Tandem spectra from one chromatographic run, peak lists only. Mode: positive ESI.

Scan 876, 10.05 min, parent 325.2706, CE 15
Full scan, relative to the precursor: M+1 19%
(72.090,10), (81.046,16), (129.069,8), (136.111,16), (137.930,10), (151.107,11), (158.093,7), (175.120,7), (177.137,13), (178.077,6), (189.131,8), (189.236,11), (193.078,14), (201.043,6), (203.063,18), (207.094,14), (217.885,7), (221.106,8), (239.941,29), (268.212,20), (280.100,18), (298.726,8), (299.184,12), (301.863,12), (325.267,100)

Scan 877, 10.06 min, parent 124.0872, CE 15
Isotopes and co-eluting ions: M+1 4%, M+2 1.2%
(51.961,14), (94.066,15), (108.055,13), (124.088,100)

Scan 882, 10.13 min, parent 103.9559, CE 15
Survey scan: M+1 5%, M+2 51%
(71.593,52), (76.429,100), (78.479,92), (78.729,50), (81.335,77)

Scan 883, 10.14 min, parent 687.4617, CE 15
(109.101,3), (133.103,2), (203.142,1), (234.123,1), (319.222,5), (347.208,2), (350.909,1), (365.655,3), (374.225,3), (416.256,3), (512.867,1), (514.223,2), (522.248,1), (525.418,3), (536.328,2), (542.735,2), (547.816,1), (548.662,2), (559.183,1), (575.458,1), (611.352,1), (619.305,2), (621.326,2), (628.156,1), (641.743,2), (671.403,2), (673.637,1), (687.461,100)

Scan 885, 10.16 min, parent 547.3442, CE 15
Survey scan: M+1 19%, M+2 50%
(111.042,48), (117.075,37), (117.091,100), (135.118,35), (150.976,34), (165.047,42), (175.153,85), (193.072,49), (226.084,35), (301.267,68), (308.299,37), (310.860,34), (317.324,35), (321.266,40), (351.148,42), (390.473,35), (397.299,51), (400.332,52), (440.046,34), (445.135,85), (459.062,75), (470.782,43), (483.296,48), (487.270,56), (488.330,58), (507.319,48), (528.371,48), (547.342,41)

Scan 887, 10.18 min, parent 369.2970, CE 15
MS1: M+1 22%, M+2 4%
(67.056,2), (69.070,1), (77.067,2), (91.054,3), (93.070,3), (94.074,1), (95.085,3), (105.072,4), (107.085,2), (119.086,2), (133.100,2), (162.135,2), (176.861,2), (189.162,3), (215.089,2), (229.197,2), (230.201,2), (243.206,2), (259.246,2), (260.821,2), (261.256,3), (267.147,2), (269.964,2), (287.274,2), (310.296,2), (327.078,2), (351.420,2), (369.297,100)

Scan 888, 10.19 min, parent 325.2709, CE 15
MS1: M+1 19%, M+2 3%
(76.932,30), (79.056,38), (90.979,31), (111.037,23), (123.116,24), (149.028,30), (153.075,27), (161.077,23), (174.861,48), (185.209,36), (186.217,37), (203.067,42), (210.107,35), (225.778,24), (226.140,27), (228.075,55), (243.128,60), (243.135,46), (262.072,28), (266.137,30), (294.063,30), (305.330,44), (307.210,52), (308.203,28), (309.179,72), (310.316,63), (325.270,100), (325.276,42)

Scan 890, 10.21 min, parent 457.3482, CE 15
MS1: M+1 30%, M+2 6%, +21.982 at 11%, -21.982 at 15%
(82.011,6), (93.069,6), (109.064,6), (117.993,7), (165.049,5), (193.120,9), (203.144,26), (265.252,6), (301.184,5), (316.262,7), (341.007,6), (352.163,5), (383.224,12), (385.214,5), (385.294,5), (401.340,5), (404.726,10), (435.321,11), (438.291,9), (457.351,100)

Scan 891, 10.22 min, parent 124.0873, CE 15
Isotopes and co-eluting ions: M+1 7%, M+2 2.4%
(83.061,94), (96.045,100), (107.058,90)

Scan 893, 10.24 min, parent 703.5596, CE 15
(114.999,2), (122.152,2), (124.919,2), (333.203,11), (334.208,3), (335.219,60), (336.207,1), (336.215,4), (336.225,9), (337.234,5), (369.358,1), (392.271,2), (398.860,2), (406.216,2), (427.006,2), (485.588,2), (497.029,2), (497.267,1), (507.607,1), (530.072,1), (551.815,2), (580.540,2), (585.373,2), (587.421,2), (595.320,1), (650.596,1), (661.373,1), (703.559,100)

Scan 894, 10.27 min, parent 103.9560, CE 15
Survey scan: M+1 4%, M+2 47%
(104.106,100)

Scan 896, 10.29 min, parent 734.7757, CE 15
(73.030,14), (146.981,17), (147.115,11), (184.075,26), (185.072,14), (191.066,14), (349.178,13), (366.235,54), (366.243,24), (367.230,13), (367.244,32), (368.253,11), (401.225,15), (439.308,13), (442.814,16), (552.867,13), (553.384,100), (553.403,19), (554.385,58), (555.398,17), (592.879,13), (670.389,13), (677.375,72), (678.375,14), (695.279,12), (703.435,17), (716.341,13), (719.599,14)

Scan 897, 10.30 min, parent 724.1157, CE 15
(106.072,21), (157.102,13), (159.114,19), (201.126,14), (233.226,21), (317.212,30), (355.185,13), (355.225,14), (357.196,57), (357.208,100), (357.223,14), (369.353,24), (541.380,38), (542.486,16), (603.399,14), (623.385,19), (657.236,21), (659.118,17), (661.739,19), (663.071,23), (666.380,21), (682.606,15), (685.436,26), (685.560,37), (686.563,27), (699.464,16), (707.392,14), (715.459,30)

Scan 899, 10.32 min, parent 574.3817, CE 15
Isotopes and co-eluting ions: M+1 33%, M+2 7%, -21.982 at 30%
(104.106,16), (146.981,3), (369.333,14), (370.335,5), (431.658,2), (447.311,2), (515.308,100), (516.288,2), (516.311,25), (517.312,5), (574.377,17), (574.388,18)

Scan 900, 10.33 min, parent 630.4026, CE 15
(165.050,100), (249.151,34), (250.925,31), (259.172,56), (285.153,28), (323.238,52), (327.225,49), (348.271,30), (389.215,28), (441.247,36), (455.329,28), (463.253,27), (471.177,27), (475.486,33), (488.293,58), (493.052,27), (522.600,36), (541.617,43), (569.343,33), (597.841,45), (603.369,33), (608.364,30), (608.704,43), (609.161,33), (614.378,28), (626.365,27), (626.966,32), (628.692,80)

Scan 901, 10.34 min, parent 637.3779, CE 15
(67.018,50), (92.872,31), (149.134,30), (173.132,37), (184.076,44), (191.106,27), (199.125,100), (231.180,31), (270.272,43), (324.195,31), (367.318,34), (415.132,37), (427.252,60), (438.286,63), (467.275,42), (473.239,41), (485.340,27), (546.474,53), (550.260,46), (591.449,32), (602.433,42), (608.689,35), (617.373,44), (617.390,47), (617.706,89), (619.419,44), (627.755,38), (637.374,76)

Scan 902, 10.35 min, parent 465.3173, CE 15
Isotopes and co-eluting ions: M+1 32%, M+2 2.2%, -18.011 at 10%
(81.070,27), (107.086,28), (133.102,14), (137.132,21), (161.006,26), (161.065,14), (178.998,33), (227.203,20), (247.089,22), (257.184,22), (265.156,18), (327.103,21), (333.123,34), (337.173,19), (355.300,24), (356.101,15), (385.285,24), (387.313,31), (409.189,18), (416.195,25), (419.316,26), (435.363,29), (448.933,14), (449.256,14), (449.439,32), (453.079,14), (465.317,100)

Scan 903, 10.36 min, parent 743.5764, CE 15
(87.045,26), (215.069,26), (309.281,18), (357.200,18), (370.031,18), (374.201,48), (375.287,20), (377.220,22), (381.216,28), (404.133,30), (467.363,23), (496.824,23), (553.077,42), (603.575,22), (619.367,23), (658.914,34), (665.428,22), (687.399,36), (698.451,29), (699.490,20), (701.540,21), (702.432,27), (706.828,20), (711.997,32), (716.951,26), (729.093,40), (741.444,20), (743.580,100)

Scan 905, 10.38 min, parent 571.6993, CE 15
(117.091,16), (156.073,16), (166.088,22), (216.981,16), (229.083,20), (240.737,15), (286.125,23), (293.338,15), (305.106,22), (325.080,15), (333.186,20), (356.309,19), (369.340,17), (371.307,20), (387.356,14), (441.000,21), (454.555,15), (457.305,19), (463.093,21), (472.723,15), (494.177,18), (494.766,31), (515.306,100), (515.322,28), (516.308,55), (518.221,18), (540.674,19), (558.638,15)

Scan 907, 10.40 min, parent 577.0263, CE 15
(104.107,100), (110.107,68), (125.001,82), (136.008,53), (149.133,54), (165.051,93), (184.074,72), (184.891,53), (227.120,50), (324.977,46), (355.070,53), (361.740,66), (366.415,59), (377.212,51), (421.222,57), (433.292,88), (433.300,43), (447.305,43), (464.680,43), (493.338,60), (498.346,50), (502.017,51), (509.981,47), (517.455,47), (519.292,74), (536.237,49), (562.597,72), (569.313,53)

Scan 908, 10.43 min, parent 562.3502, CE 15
(73.028,51), (81.071,28), (83.012,29), (162.134,27), (165.051,40), (187.108,26), (191.167,25), (203.862,34), (224.127,33), (225.227,27), (253.141,40), (261.181,32), (269.218,33), (276.119,28), (307.111,45), (308.123,100), (308.165,49), (309.278,33), (400.899,49), (408.455,27), (410.147,29), (425.288,26), (452.292,65), (452.488,34), (503.722,41), (522.288,42), (524.990,26), (547.413,55)

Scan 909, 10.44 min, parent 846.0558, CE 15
(184.074,87), (404.157,26), (432.253,29), (443.449,30), (522.290,35), (597.880,34), (662.480,27), (669.402,55), (673.429,48), (676.362,27), (695.439,51), (717.472,39), (728.459,35), (735.143,40), (738.968,32), (746.940,44), (754.449,36), (754.948,92), (755.951,60), (760.984,50), (761.481,100), (762.907,62), (766.497,34), (767.502,40), (775.728,29), (781.551,41), (788.419,32), (789.297,40)

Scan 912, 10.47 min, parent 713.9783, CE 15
(133.086,23), (276.859,15), (283.169,16), (289.153,18), (344.258,26), (369.356,37), (457.309,20), (479.227,15), (480.245,17), (532.430,16), (617.477,16), (652.879,26), (668.292,21), (672.934,23), (680.413,26), (680.430,27), (680.918,86), (680.931,58), (681.411,16), (681.757,17), (691.077,17), (694.228,15), (695.013,16), (698.197,20), (701.392,17), (709.208,17), (713.968,100), (713.986,69)

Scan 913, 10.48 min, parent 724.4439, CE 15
(182.028,3), (244.213,4), (357.194,4), (357.204,8), (357.858,3), (369.348,6), (426.765,6), (428.957,4), (429.333,7), (486.398,8), (513.318,3), (529.333,3), (542.592,4), (581.619,7), (596.125,5), (631.387,4), (647.497,5), (647.540,4), (671.909,5), (675.887,5), (679.447,5), (682.258,4), (685.084,3), (685.427,7), (686.556,4), (689.416,5), (715.433,3), (724.445,100)

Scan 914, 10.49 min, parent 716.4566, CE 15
(149.152,4), (158.969,7), (184.073,5), (185.079,6), (229.213,4), (350.194,5), (351.235,9), (376.371,6), (381.895,15), (407.182,5), (425.694,5), (439.482,6), (449.287,12), (455.776,21), (497.280,7), (550.257,7), (568.339,9), (573.319,5), (575.631,5), (594.455,7), (650.907,10), (650.924,24), (673.427,7), (675.336,6), (676.419,5), (697.048,5), (713.564,5), (716.456,100)

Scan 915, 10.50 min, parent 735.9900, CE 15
(107.085,32), (149.130,33), (279.224,38), (342.245,35), (366.242,58), (369.349,54), (370.357,50), (439.780,43), (451.260,51), (481.798,64), (493.248,32), (540.989,100), (541.325,47), (558.335,57), (576.980,32), (593.379,51), (608.368,41), (610.406,32), (624.041,35), (650.919,79), (662.297,54), (678.419,39), (684.417,31), (695.562,48), (715.892,42), (727.400,42), (731.585,41), (732.786,44)

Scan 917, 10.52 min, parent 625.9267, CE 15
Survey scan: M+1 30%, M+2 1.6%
(89.059,100), (90.127,43), (133.086,83), (177.114,58), (181.216,31), (288.146,31), (289.160,40), (331.176,39), (333.187,72), (347.164,35), (372.000,35), (376.396,41), (377.209,47), (377.219,71), (391.194,33), (419.227,34), (421.232,34), (422.241,37), (442.327,34), (471.326,43), (475.299,36), (548.549,60), (584.300,35), (596.088,41), (611.187,32), (613.424,54), (617.418,39), (625.928,79)

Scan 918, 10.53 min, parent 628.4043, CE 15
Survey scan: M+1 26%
(203.090,1), (291.220,1), (316.971,1), (417.046,1), (438.325,1), (606.366,1), (628.405,100)

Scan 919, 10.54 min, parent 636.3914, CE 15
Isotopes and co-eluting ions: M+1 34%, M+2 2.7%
(132.046,2), (156.038,2), (253.197,2), (255.060,3), (268.293,2), (305.160,3), (311.285,2), (416.788,3), (470.256,2), (484.865,2), (489.284,2), (502.786,2), (505.977,3), (506.668,3), (519.337,2), (519.479,2), (524.846,3), (579.153,2), (582.479,2), (591.278,2), (593.866,2), (598.501,2), (605.694,4), (606.385,4), (606.408,2), (606.915,3), (612.722,2), (636.395,100)

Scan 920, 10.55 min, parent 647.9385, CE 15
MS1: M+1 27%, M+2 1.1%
(81.071,16), (107.085,26), (134.088,15), (262.248,54), (264.270,59), (264.280,24), (266.274,17), (287.231,19), (294.256,27), (369.345,17), (424.173,22), (432.012,38), (485.910,14), (490.319,22), (506.335,29), (511.137,13), (518.309,13), (535.792,14), (547.216,17), (547.480,19), (581.920,17), (593.758,36), (606.889,23), (607.386,29), (614.378,100), (614.879,15), (615.370,31), (615.381,17)

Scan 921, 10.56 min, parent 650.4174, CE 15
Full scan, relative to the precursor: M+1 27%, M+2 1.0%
(165.048,45), (184.072,42), (199.172,100), (258.249,54), (259.168,36), (263.262,33), (264.267,41), (303.193,38), (309.281,37), (438.324,34), (455.268,34), (497.300,74), (514.259,41), (540.857,36), (544.029,49), (544.105,38), (562.361,93), (567.465,34), (578.319,36), (585.875,45), (610.365,47), (614.400,46), (614.923,72), (615.874,63), (630.167,46), (635.643,47), (642.879,47), (650.422,83)

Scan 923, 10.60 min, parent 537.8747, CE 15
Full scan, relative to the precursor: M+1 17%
(54.980,38), (89.058,37), (89.062,81), (93.952,36), (125.947,35), (133.086,42), (177.115,100), (224.074,43), (301.836,42), (332.095,80), (336.117,37), (373.733,42), (397.333,49), (397.822,36), (407.845,56), (415.262,35), (419.227,37), (421.237,61), (441.306,48), (450.395,44), (451.662,46), (452.535,44), (460.472,36), (464.261,40), (504.445,37), (504.969,75), (525.287,47), (530.857,40)

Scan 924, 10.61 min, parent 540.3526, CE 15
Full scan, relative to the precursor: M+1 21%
(81.070,5), (160.057,2), (165.049,5), (197.055,2), (223.075,2), (304.187,3), (311.088,3), (333.184,3), (337.947,2), (348.259,2), (369.679,5), (377.198,2), (377.216,3), (399.490,3), (416.724,5), (427.284,5), (430.289,2), (431.042,3), (455.216,3), (456.163,2), (456.334,2), (458.007,3), (477.883,3), (484.244,3), (526.258,3), (526.951,3), (529.860,3), (540.351,100)

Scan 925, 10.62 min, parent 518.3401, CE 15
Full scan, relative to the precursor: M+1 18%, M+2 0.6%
(112.851,2), (156.865,1), (221.086,1), (222.025,1), (250.066,1), (276.906,2), (310.020,1), (316.764,1), (317.760,1), (329.288,1), (349.356,1), (376.149,2), (396.141,2), (418.332,1), (421.241,2), (431.011,1), (451.535,2), (458.056,1), (458.240,1), (464.284,1), (466.355,1), (472.293,1), (478.270,1), (487.820,2), (491.403,1), (503.766,2), (510.988,1), (518.340,100)

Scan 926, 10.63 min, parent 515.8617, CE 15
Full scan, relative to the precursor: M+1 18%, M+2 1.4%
(113.945,63), (163.032,28), (177.108,24), (214.120,48), (223.100,23), (226.186,43), (258.181,42), (289.850,26), (311.125,22), (334.190,22), (362.180,30), (363.253,86), (372.413,27), (377.212,45), (397.335,22), (419.225,26), (421.084,40), (428.298,43), (429.338,55), (435.302,33), (443.342,43), (446.389,61), (455.326,31), (456.359,34), (465.278,37), (470.393,33), (475.357,29), (511.211,100)

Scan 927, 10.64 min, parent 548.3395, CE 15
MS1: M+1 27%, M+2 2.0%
(104.109,100), (105.070,27), (111.091,33), (123.080,23), (125.000,19), (151.073,20), (179.045,20), (184.074,43), (199.095,12), (218.116,27), (295.088,19), (309.128,20), (369.341,25), (377.154,14), (378.273,22), (426.280,24), (458.674,30), (477.403,15), (500.412,16), (501.387,12), (505.532,28), (531.449,20), (534.381,58)

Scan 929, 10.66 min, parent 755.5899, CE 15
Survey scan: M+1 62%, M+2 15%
(86.097,4), (125.001,2), (145.100,2), (184.073,40), (360.697,2), (362.892,2), (370.357,2), (433.738,2), (497.155,2), (546.631,2), (548.425,2), (559.186,2), (601.023,2), (629.395,3), (630.922,2), (657.437,3), (666.611,2), (689.101,3), (695.309,2), (695.568,71), (695.581,37), (696.573,47), (697.576,10), (697.596,2), (698.121,2), (719.199,2), (735.628,5), (755.590,100)

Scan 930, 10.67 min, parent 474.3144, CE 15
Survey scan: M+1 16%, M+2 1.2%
(159.115,31), (189.110,26), (242.154,37), (302.984,26), (306.285,29), (307.771,29), (312.173,26), (318.972,42), (341.141,37), (345.164,47), (346.170,29), (374.208,31), (389.220,25), (397.231,25), (401.849,27), (401.906,29), (413.217,38), (413.249,30), (413.264,40), (413.274,39), (430.253,29), (431.263,23), (431.727,35), (443.263,29), (444.255,23), (444.264,37), (444.275,42), (474.313,100)

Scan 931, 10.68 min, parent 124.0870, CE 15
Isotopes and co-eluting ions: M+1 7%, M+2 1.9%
(51.078,15), (67.027,27), (107.059,52), (107.069,22), (110.957,15), (124.087,100)

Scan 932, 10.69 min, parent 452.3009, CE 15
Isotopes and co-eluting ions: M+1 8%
(83.083,57), (108.927,77), (112.895,36), (147.081,64), (154.108,26), (189.129,73), (198.185,51), (202.047,87), (264.173,32), (275.762,49), (283.134,62), (295.077,54), (295.086,100), (296.084,62), (309.735,53), (329.241,87), (343.875,43), (355.842,66), (361.949,90), (381.288,75), (412.813,28), (413.258,26), (414.264,32)

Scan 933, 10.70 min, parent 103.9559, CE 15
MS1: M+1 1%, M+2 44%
(53.523,100), (66.469,73), (68.852,64)

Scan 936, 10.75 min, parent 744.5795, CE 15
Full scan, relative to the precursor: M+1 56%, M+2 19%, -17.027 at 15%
(129.070,38), (147.837,36), (247.050,49), (298.848,39), (315.742,34), (357.204,58), (358.050,34), (369.343,42), (369.356,66), (378.295,40), (380.865,61), (423.327,47), (428.330,34), (470.441,63), (491.272,32), (500.480,31), (537.671,100), (552.513,40), (570.303,34), (599.322,41), (613.479,32), (649.454,31), (660.488,51), (678.416,63), (725.574,34), (732.466,42), (733.444,58), (744.585,79)

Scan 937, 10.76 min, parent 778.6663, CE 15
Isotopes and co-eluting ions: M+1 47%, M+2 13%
(179.027,30), (202.098,16), (239.235,35), (250.181,24), (267.167,20), (370.846,15), (481.275,22), (493.970,60), (531.428,30), (575.499,50), (576.507,24), (577.353,29), (584.346,15), (593.374,17), (597.482,100), (597.495,42), (617.860,16), (621.485,19), (640.516,21), (658.892,20), (697.543,16), (721.466,77), (721.485,14), (721.570,23), (722.474,55), (741.548,19), (773.948,19), (778.671,15)

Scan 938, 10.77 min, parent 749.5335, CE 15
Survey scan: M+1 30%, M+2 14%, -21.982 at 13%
(91.055,46), (95.086,74), (107.085,63), (109.102,73), (121.103,83), (133.099,67), (145.099,36), (163.146,54), (183.119,43), (285.261,39), (293.245,85), (379.334,59), (396.370,52), (434.463,78), (479.372,49), (541.343,61), (561.363,47), (566.993,40), (577.356,47), (603.538,41), (612.197,46), (673.601,53), (673.659,42), (674.598,54), (686.672,38), (692.843,61), (749.527,100), (749.540,55)

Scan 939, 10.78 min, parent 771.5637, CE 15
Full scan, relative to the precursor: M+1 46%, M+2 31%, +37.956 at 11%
(124.997,8), (184.075,9), (206.150,7), (207.102,9), (243.157,14), (245.155,7), (288.200,8), (288.273,7), (303.121,7), (327.250,7), (359.726,16), (366.134,8), (409.261,10), (447.291,9), (461.932,15), (470.188,12), (481.801,14), (531.276,8), (551.379,15), (608.915,13), (622.383,8), (664.678,10), (665.659,12), (678.755,14), (714.405,10), (740.484,8), (771.556,100), (771.570,71)

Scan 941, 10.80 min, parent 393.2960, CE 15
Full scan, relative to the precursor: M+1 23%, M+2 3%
(52.029,6), (73.880,7), (101.874,6), (105.100,7), (131.061,14), (135.103,7), (142.878,9), (149.021,6), (182.880,14), (189.821,6), (201.159,6), (207.821,6), (215.104,6), (221.032,6), (231.034,6), (236.973,13), (264.267,8), (271.244,6), (297.355,8), (313.348,7), (324.401,7), (325.688,7), (331.672,11), (346.348,9), (355.070,8), (355.902,7), (390.405,9), (393.294,100)

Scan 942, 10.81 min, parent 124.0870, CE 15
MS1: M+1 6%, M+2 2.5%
(96.905,9), (97.985,59), (107.066,16), (108.055,14), (124.087,100)

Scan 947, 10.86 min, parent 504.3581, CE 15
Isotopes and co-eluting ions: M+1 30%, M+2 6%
(82.905,19), (95.050,20), (191.043,20), (197.131,15), (235.050,73), (235.056,65), (253.162,25), (291.114,100), (292.120,31), (313.270,16), (314.346,20), (324.270,23), (330.777,15), (347.171,48), (347.179,94), (348.184,21), (348.817,23), (376.989,15), (388.674,19), (402.895,15), (403.232,22), (439.207,16), (459.300,25), (471.043,20), (481.588,16), (481.689,24), (500.276,18), (504.355,26)

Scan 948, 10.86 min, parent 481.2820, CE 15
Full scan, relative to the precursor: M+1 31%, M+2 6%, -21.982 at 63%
(57.059,6), (99.042,3), (101.105,6), (123.119,9), (136.113,5), (161.097,5), (176.141,7), (220.030,12), (239.244,7), (273.000,6), (275.700,5), (325.096,3), (339.115,5), (345.063,4), (348.138,8), (352.353,5), (369.323,6), (369.976,8), (375.739,4), (386.466,6), (392.773,7), (399.258,6), (423.324,11), (424.329,5), (441.298,13), (450.159,5), (450.654,4), (481.285,100)

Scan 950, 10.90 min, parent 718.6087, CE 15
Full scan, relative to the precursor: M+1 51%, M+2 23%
(89.059,95), (115.074,57), (135.081,72), (166.056,100), (175.147,75), (183.195,54), (205.119,49), (221.117,49), (221.188,52), (302.208,71), (305.142,66), (309.194,72), (311.122,72), (369.355,82), (497.279,53), (503.299,72), (551.517,55), (553.819,48), (562.374,48), (598.371,77), (617.443,54), (637.249,49), (659.367,48), (670.288,78), (673.565,52), (674.473,48), (695.582,49), (718.613,58)

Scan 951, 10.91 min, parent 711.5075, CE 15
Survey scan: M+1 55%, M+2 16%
(119.088,4), (177.112,3), (213.111,4), (233.231,3), (301.160,3), (301.174,3), (312.302,3), (342.233,6), (342.240,5), (343.244,4), (344.261,3), (368.233,4), (410.735,7), (427.311,3), (497.374,3), (497.462,3), (537.482,3), (537.822,8), (544.268,3), (556.422,3), (565.316,4), (619.440,4), (622.711,3), (627.398,4), (669.441,4), (682.234,5), (696.622,4), (711.508,100)

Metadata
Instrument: Waters SYNAPT G2-S
